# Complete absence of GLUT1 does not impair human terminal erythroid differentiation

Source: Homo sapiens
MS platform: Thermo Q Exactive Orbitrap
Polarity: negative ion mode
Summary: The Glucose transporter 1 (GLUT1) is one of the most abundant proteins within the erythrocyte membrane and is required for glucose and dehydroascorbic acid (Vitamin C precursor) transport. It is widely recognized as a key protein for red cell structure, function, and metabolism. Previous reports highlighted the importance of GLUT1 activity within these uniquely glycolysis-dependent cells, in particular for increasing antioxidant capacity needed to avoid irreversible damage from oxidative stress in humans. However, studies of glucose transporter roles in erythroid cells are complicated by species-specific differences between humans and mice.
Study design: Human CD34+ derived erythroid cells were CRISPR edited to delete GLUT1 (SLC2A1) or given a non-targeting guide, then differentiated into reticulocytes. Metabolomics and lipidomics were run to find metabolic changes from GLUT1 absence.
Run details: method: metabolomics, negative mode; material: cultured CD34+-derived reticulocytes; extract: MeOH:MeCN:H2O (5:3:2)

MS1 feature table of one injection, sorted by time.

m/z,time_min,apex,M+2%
121.0280,0.62,7.1e4,-
147.9948,0.62,6.9e4,-
193.0641,0.62,6.5e4,-
120.9263,0.62,6.4e4,-
136.0062,0.62,6.3e4,-
518.9726,0.62,5.0e4,-
631.0601,0.62,4.8e4,-
504.9572,0.62,4.6e4,-
254.9258,0.62,4.5e4,-
246.8739,0.62,3.6e4,-
134.0458,0.62,3.3e4,-
504.9958,0.62,3.3e4,-
419.1497,0.62,3.1e4,-
527.0430,0.62,7.2e4,-
414.0429,0.62,6.9e4,-
142.0108,0.62,6.8e4,-
447.0364,0.62,6.8e4,-
475.0297,0.62,6.8e4,-
513.0273,0.62,6.8e4,-
485.0589,0.62,6.6e4,-
529.0018,0.62,6.4e4,-
623.1175,0.62,6.1e4,-
396.0456,0.62,5.9e4,-
537.0716,0.62,5.7e4,-
551.0876,0.62,5.7e4,-
433.0213,0.62,5.6e4,-
502.9988,0.62,5.2e4,-
254.9440,0.62,5.1e4,-
130.0607,0.62,5.1e4,-
417.0710,0.62,5.0e4,-
514.9857,0.62,4.8e4,-
296.8901,0.62,4.7e4,-
553.0458,0.62,4.5e4,-
115.0385,0.62,4.4e4,-
378.9554,0.62,4.3e4,-
162.0185,0.62,4.2e4,-
689.0192,0.62,4.2e4,-
81.9517,0.62,4.1e4,-
581.1329,0.62,3.9e4,-
461.0528,0.62,3.7e4,-
